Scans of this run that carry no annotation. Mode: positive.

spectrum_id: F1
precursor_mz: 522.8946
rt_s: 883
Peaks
(268.232 : 4)
(270.311 : 64)
(271.298 : 13)
(276.209 : 2)
(296.281 : 5)
(298.354 : 100)
(299.296 : 17)
(311.094 : 1)
(366.147 : 2)
(376.178 : 3)
(379.459 : 2)
(400.272 : 3)
(419.272 : 2)
(433.334 : 2)
(449.209 : 2)
(463.186 : 3)
(463.334 : 1)
(491.366 : 3)
(493.055 : 1)
(504.928 : 1)
(505.304 : 4)
(506.234 : 3)
END

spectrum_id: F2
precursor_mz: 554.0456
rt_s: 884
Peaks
(176.999 : 26)
(296.236 : 32)
(298.250 : 27)
(299.142 : 38)
(311.115 : 29)
(329.266 : 33)
(339.195 : 29)
(427.413 : 25)
(465.262 : 20)
(479.328 : 31)
(500.272 : 19)
(509.380 : 39)
(516.326 : 20)
(517.393 : 23)
(534.349 : 64)
(535.346 : 100)
(535.632 : 21)
(536.461 : 84)
(537.476 : 51)
(543.203 : 22)
(543.697 : 34)
(543.858 : 19)
END

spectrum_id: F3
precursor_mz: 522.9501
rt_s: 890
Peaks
(252.108 : 8)
(270.317 : 81)
(271.333 : 21)
(298.324 : 100)
(299.309 : 30)
(365.257 : 13)
(394.253 : 10)
(406.276 : 14)
(411.224 : 10)
(421.263 : 10)
(491.313 : 32)
(493.125 : 10)
(493.301 : 10)
(500.710 : 8)
(503.133 : 13)
(503.473 : 14)
(504.103 : 9)
(504.418 : 10)
(505.299 : 38)
(505.499 : 9)
(506.362 : 13)
(507.427 : 18)
END

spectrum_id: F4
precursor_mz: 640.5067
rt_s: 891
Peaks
(283.265 : 79)
(284.270 : 16)
(311.274 : 67)
(312.282 : 23)
(328.256 : 8)
(360.163 : 9)
(371.211 : 17)
(579.297 : 8)
(582.200 : 7)
(584.366 : 7)
(603.382 : 65)
(604.343 : 34)
(605.364 : 37)
(606.451 : 8)
(620.453 : 10)
(621.352 : 11)
(622.254 : 11)
(623.412 : 100)
(624.154 : 10)
(624.413 : 24)
(630.895 : 9)
(638.596 : 16)
END

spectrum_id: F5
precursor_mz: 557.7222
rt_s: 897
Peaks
(224.241 : 25)
(277.085 : 52)
(279.115 : 23)
(279.773 : 22)
(329.147 : 28)
(345.283 : 45)
(365.022 : 21)
(371.145 : 97)
(409.248 : 21)
(412.334 : 45)
(431.206 : 100)
(433.160 : 51)
(446.148 : 27)
(446.393 : 21)
(513.241 : 26)
(521.391 : 28)
(531.179 : 24)
(539.241 : 37)
(539.492 : 24)
(540.061 : 25)
(540.262 : 23)
(555.406 : 67)
END

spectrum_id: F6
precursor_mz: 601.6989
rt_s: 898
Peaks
(173.084 : 39)
(261.022 : 32)
(281.142 : 42)
(295.210 : 27)
(317.093 : 100)
(318.168 : 32)
(348.115 : 26)
(389.316 : 31)
(417.303 : 27)
(419.199 : 39)
(461.423 : 28)
(479.178 : 28)
(487.272 : 38)
(515.210 : 25)
(541.482 : 32)
(543.306 : 34)
(582.245 : 39)
(582.439 : 31)
(583.264 : 35)
(584.186 : 36)
(584.356 : 36)
(585.368 : 53)
END

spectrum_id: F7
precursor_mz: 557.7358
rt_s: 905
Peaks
(258.986 : 33)
(277.092 : 34)
(283.108 : 54)
(328.242 : 37)
(371.104 : 44)
(402.335 : 32)
(415.211 : 29)
(431.240 : 57)
(433.423 : 32)
(459.318 : 39)
(465.459 : 32)
(467.398 : 49)
(469.303 : 34)
(480.307 : 29)
(497.451 : 31)
(499.366 : 33)
(513.363 : 28)
(515.279 : 34)
(522.182 : 37)
(539.430 : 99)
(540.457 : 55)
(541.475 : 100)
END

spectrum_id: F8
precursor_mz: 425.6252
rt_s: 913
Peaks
(123.146 : 16)
(184.131 : 45)
(200.064 : 18)
(201.109 : 19)
(252.149 : 19)
(269.025 : 19)
(277.157 : 16)
(283.110 : 43)
(312.297 : 17)
(335.060 : 24)
(355.096 : 15)
(365.087 : 22)
(369.190 : 19)
(379.249 : 19)
(381.267 : 16)
(389.233 : 17)
(391.223 : 15)
(396.255 : 35)
(406.294 : 34)
(407.295 : 100)
(408.286 : 73)
(409.286 : 43)
END

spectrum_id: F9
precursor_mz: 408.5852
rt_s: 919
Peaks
(226.062 : 26)
(240.186 : 9)
(241.178 : 11)
(265.152 : 15)
(268.115 : 31)
(296.177 : 28)
(298.194 : 18)
(308.217 : 12)
(322.252 : 13)
(336.268 : 13)
(338.229 : 9)
(350.225 : 100)
(351.187 : 31)
(352.160 : 12)
(357.329 : 9)
(364.247 : 28)
(366.265 : 79)
(367.267 : 27)
(380.296 : 36)
(389.248 : 20)
(390.303 : 37)
(391.255 : 28)
END

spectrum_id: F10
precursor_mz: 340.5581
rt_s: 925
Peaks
(102.109 : 100)
(111.102 : 14)
(114.111 : 11)
(116.116 : 35)
(119.070 : 20)
(130.162 : 24)
(144.142 : 46)
(149.144 : 24)
(158.190 : 32)
(163.093 : 21)
(172.176 : 47)
(186.124 : 18)
(187.219 : 11)
(200.202 : 44)
(205.130 : 11)
(214.212 : 53)
(242.202 : 64)
(256.211 : 40)
(270.256 : 53)
(284.199 : 17)
(298.177 : 15)
(304.272 : 16)
END

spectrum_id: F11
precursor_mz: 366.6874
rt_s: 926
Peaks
(107.056 : 4)
(109.073 : 6)
(111.090 : 6)
(121.092 : 5)
(135.074 : 6)
(149.056 : 6)
(154.117 : 4)
(163.127 : 9)
(177.095 : 4)
(191.113 : 7)
(198.173 : 7)
(219.126 : 10)
(235.191 : 5)
(247.262 : 4)
(254.319 : 4)
(265.090 : 4)
(268.297 : 8)
(331.285 : 69)
(332.256 : 20)
(348.383 : 4)
(349.325 : 100)
(350.378 : 16)
END

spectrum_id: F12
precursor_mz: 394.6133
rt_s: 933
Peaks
(115.076 : 2)
(115.982 : 2)
(134.083 : 100)
(135.047 : 7)
(195.063 : 1)
(210.067 : 1)
(252.132 : 3)
(282.160 : 11)
(322.170 : 28)
(323.233 : 37)
(324.226 : 4)
(325.270 : 2)
END

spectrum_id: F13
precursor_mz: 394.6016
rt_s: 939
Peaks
(134.096 : 100)
(135.087 : 10)
(199.121 : 2)
(209.171 : 1)
(210.079 : 2)
(211.063 : 2)
(251.186 : 3)
(252.096 : 5)
(267.183 : 5)
(268.122 : 16)
(269.170 : 5)
(282.244 : 9)
(283.163 : 1)
(308.239 : 3)
(309.181 : 4)
(322.216 : 24)
(323.224 : 37)
(324.232 : 6)
(335.203 : 3)
(336.214 : 3)
(337.302 : 3)
(375.334 : 2)
END

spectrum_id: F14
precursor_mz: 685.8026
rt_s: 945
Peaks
(242.866 : 47)
(341.021 : 21)
(370.021 : 13)
(390.365 : 15)
(400.147 : 64)
(464.303 : 52)
(465.184 : 100)
(479.116 : 12)
(497.147 : 22)
(515.085 : 49)
(515.804 : 21)
(563.868 : 15)
(574.086 : 18)
(613.209 : 39)
(615.310 : 24)
(617.397 : 77)
(627.303 : 39)
(641.178 : 14)
(646.082 : 14)
(655.272 : 19)
(666.429 : 17)
(667.463 : 19)
END

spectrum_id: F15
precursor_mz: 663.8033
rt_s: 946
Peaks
(378.053 : 1)
(391.210 : 1)
(449.376 : 1)
(495.241 : 24)
(496.258 : 15)
(497.123 : 1)
(497.283 : 2)
(551.297 : 79)
(552.274 : 41)
(552.775 : 1)
(553.321 : 6)
(607.318 : 100)
(607.843 : 1)
(608.307 : 33)
(609.323 : 3)
END

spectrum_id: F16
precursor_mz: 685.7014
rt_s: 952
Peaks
(431.122 : 51)
(439.522 : 23)
(487.331 : 54)
(503.178 : 32)
(513.322 : 32)
(515.332 : 87)
(526.691 : 32)
(551.215 : 48)
(575.553 : 39)
(597.304 : 23)
(602.742 : 58)
(616.414 : 100)
(617.504 : 25)
(640.142 : 56)
(641.286 : 31)
(646.515 : 43)
(650.393 : 30)
(662.709 : 33)
(666.410 : 73)
(667.464 : 23)
(678.279 : 52)
(683.321 : 29)
END

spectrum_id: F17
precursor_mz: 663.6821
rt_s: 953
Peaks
(335.008 : 2)
(336.185 : 4)
(449.136 : 1)
(495.215 : 28)
(496.243 : 18)
(497.217 : 6)
(535.364 : 2)
(549.295 : 3)
(550.283 : 2)
(551.286 : 87)
(551.786 : 3)
(552.281 : 39)
(553.168 : 9)
(559.616 : 1)
(597.334 : 2)
(606.845 : 3)
(607.313 : 100)
(607.740 : 2)
(607.966 : 3)
(608.299 : 31)
(623.306 : 2)
(644.240 : 2)
END

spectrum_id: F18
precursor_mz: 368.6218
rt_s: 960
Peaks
(109.082 : 2)
(130.173 : 100)
(158.146 : 1)
(160.990 : 2)
(162.053 : 1)
(186.212 : 2)
(194.991 : 2)
(200.142 : 5)
(228.242 : 2)
(256.281 : 8)
(257.263 : 3)
(295.054 : 2)
(311.168 : 1)
(312.284 : 83)
(313.323 : 24)
END

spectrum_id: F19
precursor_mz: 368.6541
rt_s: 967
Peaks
(120.959 : 4)
(131.139 : 24)
(194.085 : 4)
(200.251 : 11)
(201.085 : 11)
(214.059 : 3)
(241.090 : 6)
(247.184 : 4)
(251.111 : 4)
(256.187 : 7)
(259.084 : 6)
(270.209 : 5)
(281.023 : 9)
(284.204 : 4)
(285.147 : 3)
(308.345 : 4)
(312.253 : 100)
(313.021 : 4)
(313.232 : 9)
(324.189 : 11)
(349.273 : 5)
(351.041 : 5)
END

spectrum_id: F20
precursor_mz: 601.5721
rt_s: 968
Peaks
(305.334 : 4)
(319.082 : 12)
(347.178 : 6)
(349.155 : 100)
(350.137 : 10)
(377.278 : 5)
(387.928 : 6)
(393.213 : 5)
(399.710 : 4)
(459.295 : 12)
(460.253 : 5)
(475.412 : 17)
(529.287 : 5)
(544.388 : 7)
(545.264 : 5)
(555.117 : 7)
(557.460 : 6)
(582.262 : 13)
(583.545 : 7)
(584.247 : 7)
(592.322 : 6)
(599.340 : 4)
END

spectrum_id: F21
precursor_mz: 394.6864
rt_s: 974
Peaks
(134.088 : 100)
(135.065 : 14)
(198.132 : 5)
(211.153 : 3)
(249.093 : 4)
(251.179 : 8)
(252.100 : 5)
(267.168 : 4)
(268.149 : 6)
(269.102 : 6)
(282.198 : 14)
(293.127 : 3)
(308.218 : 4)
(309.204 : 3)
(311.174 : 6)
(322.183 : 26)
(322.333 : 4)
(323.230 : 43)
(324.276 : 8)
(375.281 : 6)
(377.171 : 7)
(378.270 : 4)
END

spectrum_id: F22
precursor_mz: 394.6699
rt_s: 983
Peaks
(134.100 : 100)
(135.068 : 8)
(159.047 : 3)
(173.050 : 3)
(199.142 : 3)
(237.057 : 3)
(252.133 : 3)
(267.196 : 4)
(268.101 : 7)
(269.018 : 3)
(269.241 : 5)
(282.195 : 18)
(308.175 : 6)
(309.191 : 6)
(322.228 : 33)
(322.793 : 2)
(323.224 : 48)
(324.263 : 7)
(348.182 : 6)
(349.243 : 3)
(376.275 : 2)
(377.260 : 7)
END

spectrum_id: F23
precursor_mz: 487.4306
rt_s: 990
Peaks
(149.132 : 30)
(188.974 : 46)
(191.100 : 36)
(215.058 : 27)
(217.060 : 30)
(231.158 : 34)
(289.056 : 23)
(305.102 : 100)
(317.209 : 31)
(320.178 : 23)
(325.181 : 41)
(339.177 : 22)
(344.160 : 22)
(345.169 : 40)
(359.047 : 25)
(371.164 : 27)
(425.116 : 22)
(458.438 : 31)
(468.319 : 39)
(469.388 : 43)
(471.292 : 49)
(485.311 : 37)
END

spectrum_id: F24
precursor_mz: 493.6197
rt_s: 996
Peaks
(223.096 : 1)
(269.093 : 16)
(270.064 : 1)
(381.248 : 100)
(382.262 : 18)
(383.247 : 2)
(475.332 : 1)
(478.304 : 1)
END

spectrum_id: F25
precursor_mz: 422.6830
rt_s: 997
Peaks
(134.077 : 62)
(135.092 : 7)
(148.083 : 14)
(186.054 : 4)
(195.103 : 10)
(210.081 : 5)
(239.049 : 6)
(269.116 : 5)
(274.185 : 9)
(296.268 : 17)
(297.215 : 8)
(302.243 : 5)
(322.170 : 11)
(323.207 : 7)
(336.241 : 100)
(337.284 : 47)
(338.233 : 17)
(350.251 : 8)
(351.259 : 13)
(377.276 : 7)
(403.243 : 7)
(405.154 : 12)
END

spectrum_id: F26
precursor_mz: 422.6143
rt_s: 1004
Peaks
(134.060 : 47)
(135.097 : 7)
(148.085 : 15)
(149.067 : 4)
(162.163 : 3)
(195.076 : 5)
(210.050 : 3)
(224.077 : 3)
(249.050 : 3)
(260.294 : 4)
(295.262 : 3)
(296.194 : 17)
(297.231 : 5)
(322.245 : 7)
(336.224 : 100)
(337.240 : 40)
(338.246 : 7)
(350.293 : 10)
(351.225 : 7)
(373.366 : 3)
(376.117 : 2)
(404.233 : 4)
END

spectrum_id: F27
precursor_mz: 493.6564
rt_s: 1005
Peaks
(163.102 : 4)
(212.087 : 4)
(229.089 : 4)
(242.278 : 5)
(269.049 : 12)
(323.231 : 5)
(349.149 : 6)
(351.400 : 4)
(353.152 : 7)
(355.293 : 4)
(364.102 : 6)
(381.233 : 100)
(382.245 : 25)
(406.307 : 7)
(447.318 : 5)
(449.336 : 9)
(461.343 : 6)
(462.353 : 8)
(474.412 : 9)
(475.296 : 10)
(476.397 : 12)
(477.350 : 6)
END

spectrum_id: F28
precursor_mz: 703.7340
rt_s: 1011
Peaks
(339.118 : 32)
(350.089 : 32)
(391.200 : 50)
(422.345 : 30)
(428.991 : 37)
(467.209 : 34)
(478.838 : 36)
(492.429 : 29)
(517.359 : 41)
(564.959 : 33)
(569.320 : 55)
(570.179 : 30)
(577.267 : 36)
(579.395 : 100)
(637.835 : 32)
(659.292 : 31)
(660.241 : 35)
(674.459 : 39)
(685.329 : 48)
(686.299 : 55)
(692.522 : 42)
(693.928 : 33)
END

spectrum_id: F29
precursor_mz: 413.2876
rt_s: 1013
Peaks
(185.129 : 17)
(190.965 : 23)
(199.106 : 24)
(208.084 : 16)
(213.164 : 21)
(217.061 : 16)
(243.116 : 17)
(245.070 : 22)
(259.162 : 15)
(267.001 : 21)
(273.014 : 22)
(283.335 : 29)
(284.142 : 19)
(297.283 : 32)
(301.030 : 44)
(301.307 : 16)
(341.281 : 49)
(355.149 : 16)
(393.298 : 61)
(394.363 : 18)
(395.313 : 100)
(411.181 : 42)
END

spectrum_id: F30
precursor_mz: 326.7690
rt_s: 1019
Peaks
(123.137 : 1)
(158.952 : 2)
(184.185 : 2)
(186.200 : 100)
(187.203 : 17)
(188.991 : 2)
(217.022 : 1)
(225.116 : 2)
(263.272 : 1)
(275.116 : 1)
(276.147 : 2)
(280.960 : 1)
(282.303 : 1)
(306.962 : 1)
END

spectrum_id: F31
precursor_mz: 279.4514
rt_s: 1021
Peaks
(107.132 : 11)
(121.022 : 18)
(122.116 : 11)
(125.100 : 11)
(131.041 : 30)
(135.035 : 31)
(139.091 : 15)
(145.010 : 13)
(149.030 : 41)
(153.951 : 15)
(165.038 : 10)
(168.986 : 10)
(176.032 : 15)
(177.149 : 27)
(181.056 : 21)
(191.007 : 23)
(192.055 : 15)
(201.105 : 11)
(208.062 : 100)
(209.059 : 37)
(261.037 : 12)
(264.295 : 12)
END

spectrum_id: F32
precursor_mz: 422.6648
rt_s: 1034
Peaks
(120.022 : 3)
(134.131 : 3)
(148.078 : 11)
(162.100 : 2)
(195.065 : 5)
(238.024 : 2)
(239.178 : 4)
(296.186 : 7)
(321.085 : 2)
(322.216 : 10)
(323.233 : 4)
(336.240 : 100)
(337.283 : 26)
(338.216 : 3)
(339.139 : 4)
(350.329 : 7)
(351.226 : 6)
(352.184 : 3)
(364.256 : 2)
(365.318 : 2)
(377.184 : 4)
(378.374 : 2)
END

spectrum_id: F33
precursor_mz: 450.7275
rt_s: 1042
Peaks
(134.086 : 53)
(170.164 : 6)
(190.146 : 100)
(191.145 : 12)
(194.051 : 7)
(210.070 : 18)
(235.069 : 11)
(250.055 : 8)
(266.026 : 6)
(282.162 : 5)
(306.172 : 44)
(307.157 : 15)
(308.185 : 7)
(312.292 : 11)
(322.205 : 98)
(323.190 : 23)
(324.244 : 7)
(326.229 : 8)
(338.251 : 19)
(378.269 : 14)
(379.311 : 16)
(394.337 : 16)
END

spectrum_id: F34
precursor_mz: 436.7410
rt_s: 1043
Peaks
(133.065 : 7)
(134.067 : 43)
(148.119 : 16)
(195.033 : 12)
(239.096 : 6)
(296.164 : 7)
(298.219 : 6)
(310.231 : 7)
(322.232 : 11)
(323.213 : 8)
(336.232 : 59)
(337.242 : 30)
(338.323 : 10)
(350.266 : 100)
(351.229 : 38)
(364.196 : 11)
(365.260 : 12)
(391.117 : 9)
(406.248 : 7)
(408.499 : 8)
(418.367 : 21)
(419.366 : 6)
END

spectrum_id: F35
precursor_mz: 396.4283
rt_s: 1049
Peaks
(130.136 : 60)
(131.176 : 4)
(134.124 : 7)
(135.079 : 3)
(195.114 : 2)
(200.158 : 2)
(214.210 : 2)
(231.209 : 2)
(269.313 : 1)
(281.087 : 2)
(284.205 : 9)
(285.278 : 2)
(288.178 : 2)
(311.070 : 2)
(322.240 : 6)
(323.238 : 9)
(340.346 : 100)
(341.331 : 17)
(342.322 : 2)
(378.228 : 3)
(378.946 : 2)
(394.359 : 5)
END

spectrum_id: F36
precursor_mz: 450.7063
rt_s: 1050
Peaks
(134.112 : 54)
(135.020 : 27)
(190.065 : 53)
(191.082 : 27)
(283.137 : 20)
(306.212 : 40)
(309.201 : 33)
(310.068 : 19)
(312.327 : 100)
(322.215 : 64)
(326.297 : 24)
(338.238 : 31)
(350.408 : 24)
(368.398 : 18)
(378.337 : 38)
(379.243 : 22)
(399.281 : 22)
(401.277 : 40)
(401.454 : 18)
(422.292 : 19)
(432.457 : 22)
(433.334 : 31)
END

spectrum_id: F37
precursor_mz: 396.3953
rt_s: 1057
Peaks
(130.132 : 50)
(134.099 : 100)
(135.092 : 12)
(190.020 : 7)
(197.102 : 9)
(268.112 : 7)
(282.211 : 9)
(284.218 : 8)
(285.277 : 8)
(293.123 : 10)
(311.128 : 37)
(322.237 : 29)
(323.225 : 87)
(324.282 : 15)
(340.341 : 82)
(341.373 : 28)
(348.169 : 8)
(349.136 : 13)
(353.260 : 8)
(376.400 : 7)
(377.266 : 52)
(394.319 : 64)
END

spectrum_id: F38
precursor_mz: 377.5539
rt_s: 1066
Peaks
(171.041 : 14)
(183.075 : 12)
(184.999 : 21)
(197.084 : 24)
(199.077 : 21)
(211.166 : 15)
(213.013 : 13)
(225.114 : 11)
(227.139 : 33)
(237.097 : 16)
(239.204 : 11)
(251.123 : 33)
(252.093 : 16)
(253.133 : 15)
(269.060 : 27)
(273.172 : 10)
(283.163 : 27)
(293.172 : 100)
(297.195 : 10)
(311.076 : 12)
(321.227 : 15)
(335.188 : 16)
END

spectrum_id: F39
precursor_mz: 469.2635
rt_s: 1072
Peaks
(299.167 : 34)
(300.239 : 36)
(300.728 : 18)
(328.196 : 39)
(328.662 : 17)
(329.157 : 18)
(335.115 : 22)
(337.138 : 54)
(339.162 : 100)
(341.184 : 27)
(378.219 : 24)
(385.212 : 32)
(411.816 : 16)
(412.775 : 16)
(413.265 : 23)
(413.728 : 18)
(420.200 : 32)
(427.273 : 17)
(427.734 : 20)
(433.777 : 17)
(434.256 : 25)
(440.347 : 24)
END

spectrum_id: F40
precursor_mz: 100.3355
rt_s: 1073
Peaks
(100.480 : 100)
END

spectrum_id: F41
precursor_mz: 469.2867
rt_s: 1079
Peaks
(300.237 : 43)
(300.717 : 23)
(327.170 : 20)
(328.229 : 65)
(335.095 : 25)
(337.107 : 55)
(338.129 : 23)
(339.159 : 100)
(340.120 : 25)
(341.082 : 25)
(357.196 : 19)
(385.182 : 21)
(392.201 : 24)
(399.932 : 20)
(418.784 : 14)
(419.284 : 19)
(420.277 : 23)
(426.697 : 17)
(427.278 : 25)
(433.165 : 16)
(433.850 : 20)
(447.256 : 16)
END

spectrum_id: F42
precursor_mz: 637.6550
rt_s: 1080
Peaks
(301.118 : 20)
(303.155 : 28)
(303.289 : 12)
(337.050 : 12)
(357.176 : 100)
(359.183 : 52)
(360.221 : 19)
(413.335 : 13)
(434.773 : 12)
(517.237 : 13)
(573.673 : 16)
(578.553 : 12)
(580.345 : 12)
(595.092 : 12)
(596.393 : 12)
(600.856 : 15)
(601.366 : 25)
(613.455 : 13)
(614.109 : 17)
(618.309 : 13)
(619.210 : 16)
(620.522 : 16)
END

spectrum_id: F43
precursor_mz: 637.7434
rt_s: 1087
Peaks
(301.159 : 18)
(303.186 : 25)
(335.101 : 21)
(335.305 : 18)
(337.282 : 46)
(353.084 : 17)
(357.171 : 100)
(358.259 : 29)
(359.268 : 51)
(360.316 : 21)
(560.606 : 25)
(586.796 : 16)
(595.349 : 25)
(596.527 : 20)
(601.538 : 20)
(602.741 : 20)
(615.191 : 31)
(618.457 : 37)
(619.671 : 33)
(623.332 : 17)
(626.596 : 19)
(629.702 : 25)
END

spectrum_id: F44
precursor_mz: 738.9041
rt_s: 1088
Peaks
(236.130 : 17)
(237.151 : 4)
(370.419 : 1)
(438.411 : 2)
(456.362 : 100)
(457.377 : 22)
(458.401 : 5)
(474.357 : 49)
(475.340 : 8)
(476.403 : 2)
(480.171 : 2)
(482.380 : 54)
(483.378 : 15)
(484.297 : 2)
(500.359 : 14)
(501.343 : 5)
(558.484 : 1)
(597.291 : 2)
(599.499 : 2)
(648.501 : 2)
(720.738 : 1)
(727.411 : 1)
END

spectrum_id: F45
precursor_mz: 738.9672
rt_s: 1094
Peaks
(236.115 : 15)
(237.081 : 2)
(369.232 : 2)
(395.328 : 2)
(456.378 : 100)
(457.370 : 30)
(458.363 : 8)
(474.347 : 43)
(475.439 : 10)
(476.425 : 3)
(482.329 : 43)
(483.336 : 13)
(500.365 : 16)
(501.249 : 2)
(501.434 : 2)
(576.487 : 3)
(597.376 : 2)
(598.456 : 2)
(599.430 : 3)
(690.606 : 1)
(720.966 : 2)
(730.147 : 2)
END

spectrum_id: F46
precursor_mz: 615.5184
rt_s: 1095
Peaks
(333.203 : 8)
(335.212 : 8)
(337.240 : 9)
(355.357 : 7)
(357.145 : 7)
(439.379 : 5)
(473.332 : 8)
(489.371 : 6)
(491.395 : 6)
(499.363 : 6)
(503.321 : 6)
(505.320 : 12)
(517.345 : 12)
(523.458 : 22)
(524.491 : 7)
(531.332 : 13)
(541.436 : 17)
(559.468 : 7)
(596.490 : 9)
(597.440 : 100)
(598.368 : 36)
(599.428 : 6)
END

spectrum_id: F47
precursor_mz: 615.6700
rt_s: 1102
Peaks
(257.259 : 6)
(335.271 : 6)
(337.228 : 11)
(339.206 : 10)
(353.303 : 7)
(463.387 : 6)
(489.331 : 7)
(505.307 : 12)
(517.361 : 7)
(523.333 : 10)
(523.557 : 6)
(524.354 : 8)
(531.337 : 10)
(541.366 : 12)
(571.222 : 6)
(572.941 : 7)
(579.432 : 12)
(596.112 : 9)
(596.559 : 7)
(597.415 : 100)
(598.385 : 30)
(599.370 : 6)
END

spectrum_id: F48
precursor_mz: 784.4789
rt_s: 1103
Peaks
(502.248 : 57)
(693.209 : 76)
(706.304 : 60)
(719.920 : 71)
(722.877 : 58)
(735.443 : 100)
(736.227 : 74)
(736.714 : 56)
(737.526 : 72)
(741.323 : 64)
(744.898 : 56)
(752.585 : 82)
(754.741 : 55)
(756.866 : 61)
(758.537 : 56)
(763.512 : 76)
(765.208 : 75)
(765.503 : 77)
(766.490 : 54)
(766.718 : 60)
(767.582 : 72)
(782.316 : 71)
END

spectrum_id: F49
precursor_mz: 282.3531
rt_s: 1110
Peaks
(121.020 : 11)
(135.081 : 18)
(137.069 : 16)
(149.013 : 11)
(165.016 : 9)
(177.183 : 8)
(181.138 : 9)
(183.932 : 11)
(184.125 : 10)
(191.142 : 10)
(201.989 : 9)
(205.135 : 14)
(212.170 : 10)
(241.794 : 21)
(247.206 : 70)
(248.168 : 9)
(259.044 : 10)
(259.826 : 10)
(261.017 : 16)
(263.167 : 9)
(264.082 : 12)
(265.234 : 100)
END

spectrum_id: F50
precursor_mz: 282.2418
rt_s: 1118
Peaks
(111.050 : 19)
(135.089 : 12)
(150.022 : 11)
(151.142 : 11)
(153.107 : 11)
(163.105 : 41)
(165.128 : 15)
(167.163 : 16)
(182.027 : 12)
(183.997 : 21)
(191.205 : 16)
(201.952 : 11)
(205.012 : 23)
(221.967 : 16)
(241.748 : 16)
(245.263 : 11)
(247.200 : 100)
(249.051 : 18)
(258.248 : 11)
(262.027 : 11)
(263.164 : 28)
(265.263 : 37)
END

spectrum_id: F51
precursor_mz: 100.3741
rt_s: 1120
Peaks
(100.115 : 100)
END

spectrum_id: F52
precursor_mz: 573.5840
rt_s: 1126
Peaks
(510.658 : 6)
(511.764 : 17)
(512.672 : 8)
(513.708 : 100)
(514.380 : 6)
(514.729 : 15)
(525.763 : 22)
(526.932 : 8)
(527.742 : 90)
(528.253 : 13)
(528.676 : 9)
(531.633 : 6)
(532.085 : 11)
(532.396 : 7)
(532.885 : 7)
(533.274 : 20)
(533.804 : 14)
(534.105 : 11)
(534.609 : 6)
(534.918 : 11)
(536.186 : 6)
(548.032 : 6)
END

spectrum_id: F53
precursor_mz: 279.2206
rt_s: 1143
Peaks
(118.053 : 22)
(146.991 : 31)
(148.070 : 26)
(149.007 : 84)
(169.147 : 24)
(173.100 : 70)
(177.084 : 38)
(179.116 : 40)
(179.967 : 46)
(204.067 : 32)
(205.058 : 30)
(208.024 : 100)
(209.067 : 60)
(217.959 : 27)
(219.013 : 27)
(231.042 : 28)
(233.209 : 21)
(234.973 : 30)
(244.241 : 26)
(257.133 : 48)
(259.162 : 90)
(263.088 : 31)
END

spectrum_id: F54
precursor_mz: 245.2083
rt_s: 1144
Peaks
(120.089 : 100)
(121.115 : 15)
(145.053 : 29)
(164.115 : 25)
(172.926 : 88)
(176.210 : 20)
(198.959 : 18)
(199.150 : 34)
(200.115 : 44)
(201.022 : 22)
(211.053 : 30)
(212.992 : 32)
(216.853 : 66)
(217.129 : 36)
(220.212 : 40)
(220.865 : 31)
(224.242 : 34)
(224.947 : 41)
(225.868 : 22)
(227.097 : 39)
(227.959 : 45)
(228.945 : 78)
END

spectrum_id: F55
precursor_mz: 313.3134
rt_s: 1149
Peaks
(103.052 : 61)
(109.112 : 45)
(123.093 : 84)
(126.834 : 30)
(135.030 : 58)
(137.142 : 30)
(139.100 : 44)
(151.017 : 39)
(172.998 : 30)
(221.209 : 30)
(237.204 : 33)
(239.044 : 65)
(253.885 : 60)
(257.257 : 100)
(258.131 : 40)
(265.827 : 53)
(284.334 : 53)
(286.295 : 54)
(287.334 : 32)
(289.770 : 45)
(293.291 : 91)
(294.934 : 39)
END

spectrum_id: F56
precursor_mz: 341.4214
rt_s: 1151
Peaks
(103.012 : 33)
(109.064 : 60)
(111.103 : 74)
(123.072 : 62)
(125.021 : 32)
(131.116 : 18)
(143.178 : 17)
(165.178 : 21)
(240.053 : 18)
(250.084 : 20)
(267.273 : 39)
(285.217 : 100)
(286.294 : 34)
(294.761 : 21)
(295.808 : 28)
(312.125 : 32)
(314.085 : 18)
(318.708 : 17)
(322.267 : 59)
(322.803 : 20)
(323.119 : 17)
(323.331 : 57)
END

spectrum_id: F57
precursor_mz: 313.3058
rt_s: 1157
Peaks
(107.147 : 21)
(109.135 : 67)
(121.073 : 25)
(123.131 : 45)
(125.001 : 43)
(137.110 : 17)
(151.129 : 22)
(163.098 : 34)
(219.053 : 23)
(237.208 : 27)
(239.262 : 84)
(248.933 : 20)
(251.982 : 34)
(257.211 : 100)
(272.117 : 27)
(285.825 : 35)
(289.799 : 56)
(290.802 : 32)
(293.115 : 26)
(294.050 : 45)
(295.112 : 38)
(298.772 : 20)
END

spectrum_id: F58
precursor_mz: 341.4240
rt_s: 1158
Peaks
(109.111 : 100)
(111.116 : 19)
(123.135 : 26)
(128.053 : 22)
(145.059 : 15)
(146.178 : 25)
(164.804 : 26)
(188.118 : 14)
(195.897 : 16)
(235.115 : 16)
(244.900 : 14)
(250.959 : 18)
(265.147 : 18)
(267.076 : 31)
(270.272 : 17)
(284.272 : 17)
(285.148 : 33)
(290.181 : 14)
(294.833 : 36)
(308.178 : 23)
(318.209 : 19)
(322.146 : 27)
END

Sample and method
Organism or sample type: Fungi
MS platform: amaZon X
Preparation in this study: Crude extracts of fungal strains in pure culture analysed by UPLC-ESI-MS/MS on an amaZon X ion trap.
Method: UPLC-ESI-MS/MS, amaZon X
Setting: root endosphere isolate
Material: crude extract of pure fungal culture
Dataset: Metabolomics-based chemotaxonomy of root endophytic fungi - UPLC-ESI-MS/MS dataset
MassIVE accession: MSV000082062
